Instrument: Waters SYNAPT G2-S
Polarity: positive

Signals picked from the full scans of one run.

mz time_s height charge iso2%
133.079 656 2.7e2 - -
282.277 656 2.3e2 - -
175.105 656 2.1e2 - -
769.329 656 1.8e2 - -
193.118 656 1.7e2 - -
117.952 656 3.4e2 - -
107.078 656 3.4e2 - -
207.170 656 2.6e2 - -
121.093 656 2.6e2 - -
78.992 656 2.3e2 - -
335.222 656 1.5e2 - -
305.208 656 1.3e2 - -
329.209 656 1.3e2 - -
291.137 657 4.1e2 - -
309.147 657 3.8e2 - -
236.163 657 3.4e2 - -
397.241 657 2.3e2 - -
171.094 657 2.2e2 - -
221.149 657 2.1e2 - -
259.165 657 1.9e2 - -
181.104 657 1.7e2 - -
192.141 657 1.7e2 - -
150.096 657 1.5e2 - -
219.171 657 1.3e2 - -
827.317 659 4.1e2 - -
299.113 659 2.6e2 - -
125.980 659 2.4e2 - -
225.108 659 2.2e2 - -
270.103 659 2.1e2 - -
268.262 659 2.1e2 - -
112.080 659 2.0e2 - -
159.111 659 1.7e2 - -
281.098 659 1.6e2 - -
315.177 659 1.3e2 - -
325.164 659 1.3e2 - -
100.502 661 3.0e2 - -
411.145 661 3.0e2 - -
163.142 661 2.4e2 - -
284.236 661 2.3e2 - -
218.151 661 2.2e2 - -
93.062 661 2.0e2 - -
126.953 663 4.1e2 - -
237.143 663 2.7e2 - -
453.217 663 2.4e2 - -
381.180 663 1.9e2 - -
576.315 664 3.4e2 - -
291.192 664 2.6e2 - -
279.232 664 1.8e2 - -
248.858 664 1.7e2 - -
165.121 664 1.3e2 - -
460.199 665 2.4e2 - -
373.192 665 2.3e2 - -
559.292 665 1.9e2 - -
182.184 666 4.3e2 - -
209.149 666 4.0e2 - -
436.350 666 2.9e2 - -
339.253 666 2.8e2 - -
358.172 666 2.7e2 - -
333.335 666 2.6e2 - -
245.878 666 2.1e2 - -
105.063 666 2.1e2 - -
279.191 666 2.0e2 - -
451.201 666 1.7e2 - -
251.090 666 1.7e2 - -
156.036 666 1.6e2 - -
161.053 666 1.3e2 - -
181.117 666 2.8e2 - -
127.973 666 1.7e2 - -
113.052 667 2.9e2 - -
398.172 667 2.7e2 - -
147.111 667 2.2e2 - -
233.077 667 2.1e2 - -
213.107 667 2.1e2 - -
92.959 667 1.8e2 - -
233.185 667 1.7e2 - -
293.171 667 1.6e2 - -
236.168 667 1.6e2 - -
219.134 667 1.4e2 - -
297.166 667 1.1e2 - -
102.947 669 3.9e2 - -
784.350 669 3.7e2 - -
505.196 669 2.0e2 - -
175.105 669 1.6e2 - -
271.167 672 3.6e2 - -
134.064 672 3.0e2 - -
148.081 672 2.4e2 - -
125.101 672 2.2e2 - -
185.148 672 1.8e2 - -
114.095 672 1.5e2 - -
265.250 673 2.4e2 - -
732.570 673 1.9e2 - -
247.165 673 1.4e2 - -
263.044 674 3.3e2 - -
213.885 674 3.2e2 - -
199.176 674 2.1e2 - -
135.058 674 1.5e2 - -
167.099 674 1.5e2 - -
275.198 674 1.4e2 - -
121.094 675 2.8e2 - -
112.959 675 2.5e2 - -
